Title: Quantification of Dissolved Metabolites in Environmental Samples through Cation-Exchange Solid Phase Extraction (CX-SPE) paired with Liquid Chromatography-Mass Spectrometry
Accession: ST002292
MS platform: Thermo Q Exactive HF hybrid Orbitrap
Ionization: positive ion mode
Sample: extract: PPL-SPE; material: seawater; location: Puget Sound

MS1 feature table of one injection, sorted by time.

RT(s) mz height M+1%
1259 129.957 3.4e4 -
1259 163.033 2.2e4 -
1260 398.872 1.8e4 -
1261 221.017 2.5e4 -
1262 198.001 4.8e4 -
1263 144.927 1.8e5 -
1263 274.910 1.3e5 -
1263 122.006 1.1e5 -
1263 188.941 3.5e4 -
1263 116.002 2.9e4 -
1263 187.944 2.9e4 -
1263 140.959 2.9e4 -
1263 376.848 2.4e4 -
1263 121.966 2.1e4 -
1264 120.024 5.8e4 -
1264 143.048 4.3e4 -
1264 162.929 3.9e4 -
1264 202.180 2.4e4 -
1269 300.885 2.7e4 -
1269 174.001 1.6e4 -
1270 82.538 1.8e4 -
1271 308.884 1.6e4 -
1272 137.050 1.7e4 -
1274 452.880 2.0e4 -
1274 298.908 1.6e4 -
1276 146.925 1.7e4 -
1277 161.999 1.7e4 -
1278 125.038 1.5e5 -
1278 112.062 7.6e4 -
1278 144.081 1.6e4 -
1279 380.874 2.4e4 -
1279 464.843 2.3e4 -
1279 65.027 1.6e4 -
1280 118.035 2.0e4 -
1281 290.884 2.5e4 -
1281 102.022 2.1e4 -
1281 375.937 1.9e4 -
1282 96.958 3.1e4 -
1284 145.076 5.6e4 -
1284 340.882 5.3e4 -
1285 100.025 1.1e5 -
1285 182.077 9.0e4 -
1285 292.876 3.4e4 -
1285 151.035 2.5e4 -
1285 328.875 2.3e4 -
1285 203.956 2.2e4 -
1285 380.900 2.1e4 -
1285 244.905 1.8e4 -
1285 208.938 1.7e4 -
1285 179.060 1.7e4 -
1286 226.936 1.0e5 -
1286 292.908 6.9e4 -
1286 119.040 5.5e4 -
1286 310.877 5.3e4 -
1286 124.044 4.9e4 -
1286 157.028 3.0e4 -
1286 358.881 2.9e4 -
1286 164.930 2.2e4 -
1286 296.045 1.9e4 -
1287 374.903 3.6e4 -
1287 202.933 2.3e4 -
1287 362.023 2.1e4 -
1288 296.926 1.9e4 -
1288 252.916 1.7e4 -
1289 161.050 8.2e4 -
1289 101.025 1.6e4 -
1290 202.922 5.9e4 -
1292 96.081 1.5e5 -
1292 115.050 1.5e5 -
1292 144.077 1.4e5 -
1292 102.066 1.3e5 -
1292 123.092 1.3e5 -
1292 143.081 1.1e5 -
1292 195.123 9.3e4 -
1292 121.076 5.1e4 -
